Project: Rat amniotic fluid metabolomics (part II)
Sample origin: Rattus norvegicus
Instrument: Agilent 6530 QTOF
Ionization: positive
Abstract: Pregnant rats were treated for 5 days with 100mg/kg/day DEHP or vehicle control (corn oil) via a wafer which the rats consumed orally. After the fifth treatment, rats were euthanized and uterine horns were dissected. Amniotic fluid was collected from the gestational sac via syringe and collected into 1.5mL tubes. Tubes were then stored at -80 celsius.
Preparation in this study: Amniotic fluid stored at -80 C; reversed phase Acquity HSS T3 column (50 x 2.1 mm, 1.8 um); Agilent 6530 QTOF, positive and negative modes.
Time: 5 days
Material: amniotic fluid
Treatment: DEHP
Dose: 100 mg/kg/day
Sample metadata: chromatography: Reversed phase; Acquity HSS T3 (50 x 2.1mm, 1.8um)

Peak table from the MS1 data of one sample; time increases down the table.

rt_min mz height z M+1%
27.24 127.980 6.0e3 - -
27.24 929.757 1.9e3 - -
27.27 167.067 5.4e3 - -
27.27 157.082 2.0e3 - -
27.29 670.551 3.0e3 - -
27.30 309.211 2.9e3 - -
27.30 631.530 2.4e3 1 41
27.31 651.533 4.1e3 1 48
27.32 229.942 2.8e3 - -
27.35 146.957 2.6e3 - -
27.35 147.980 2.2e3 - -
27.36 953.756 2.8e3 - -
27.37 182.971 3.7e3 - -
27.37 305.017 2.5e3 - -
27.37 128.981 2.5e3 - -
27.37 214.984 2.2e3 - -
27.39 323.227 2.3e3 - -
27.44 185.111 4.8e3 - -
27.44 697.586 3.3e3 - -
27.44 954.760 1.9e3 - -
27.45 128.978 2.0e3 - -
27.45 879.740 1.9e3 - -
27.48 127.956 9.2e3 - -
27.48 719.561 4.4e3 1 52
27.48 295.195 3.0e3 - -
27.49 147.953 3.7e3 - -
27.49 117.956 2.8e3 - -
27.50 146.959 2.0e3 - -
27.51 304.998 2.2e3 - -
27.51 205.988 2.0e3 - -
27.52 143.029 3.4e3 - -
27.53 214.982 2.1e3 - -
27.54 344.294 2.1e3 - -
27.54 898.707 1.9e3 - -
27.55 648.629 3.4e3 1 55
27.55 157.085 1.9e3 - -
27.56 290.929 1.9e3 - -
27.57 669.544 1.0e4 - -
27.57 694.555 2.0e3 - -
27.60 182.968 3.4e3 - -
27.60 393.298 2.0e3 - -
27.61 336.223 2.8e3 - -
27.63 954.762 1.9e3 1 71
27.64 143.030 2.9e3 - -
27.65 897.698 3.7e3 1 60
27.69 170.990 2.0e3 - -
27.70 143.028 2.6e3 - -
27.70 127.980 5.8e3 - -
27.71 147.956 3.5e3 - -
27.71 117.959 2.1e3 - -
27.75 290.930 1.9e3 - -
27.77 272.947 4.0e3 - -
27.77 304.950 2.2e3 - -
27.77 902.731 2.0e3 - -
27.79 948.713 2.3e3 - -
27.80 837.682 7.6e3 1 55
27.80 815.701 1.2e4 1 56
27.80 469.305 2.6e3 2 48
27.80 900.710 2.0e3 - -
27.81 147.952 3.3e3 - -
27.85 144.064 2.5e3 - -
27.85 128.978 2.1e3 - -
27.85 142.030 2.3e3 - -
27.86 117.956 2.7e3 - -
27.86 155.126 2.0e3 - -
27.87 309.206 2.9e3 - -
27.87 128.983 2.1e3 - -
27.90 670.603 9.4e3 - -
27.90 191.022 2.3e3 - -
27.90 669.545 8.7e3 - -
27.90 901.724 3.3e3 - -
27.93 147.956 3.0e3 - -
27.95 603.532 2.5e3 1 40
27.95 646.608 1.9e3 1 53
27.95 577.517 2.4e3 1 37
27.95 117.959 2.0e3 - -
27.97 309.212 2.6e3 - -
27.99 147.952 3.4e3 - -
27.99 143.029 3.0e3 - -
28.00 127.956 8.7e3 - -
28.00 947.710 3.3e3 - -
28.00 270.933 2.0e3 - -
28.02 185.988 3.6e3 - -
28.04 182.972 3.5e3 - -
28.04 305.017 2.4e3 - -
28.06 323.227 2.4e3 - -
28.08 903.739 2.4e3 - -
28.09 688.617 2.2e3 - -
28.10 157.083 2.4e3 - -
28.10 305.002 2.2e3 - -
28.11 117.955 2.6e3 - -
28.12 697.588 2.7e3 - -
28.13 739.601 3.1e3 - -
28.13 214.984 2.4e3 - -
28.15 127.981 5.7e3 - -
28.16 331.258 2.9e3 2 46
28.17 672.614 4.7e3 - -
28.17 697.585 2.7e3 - -
28.17 651.533 2.2e3 - -
28.18 188.976 3.8e3 - -
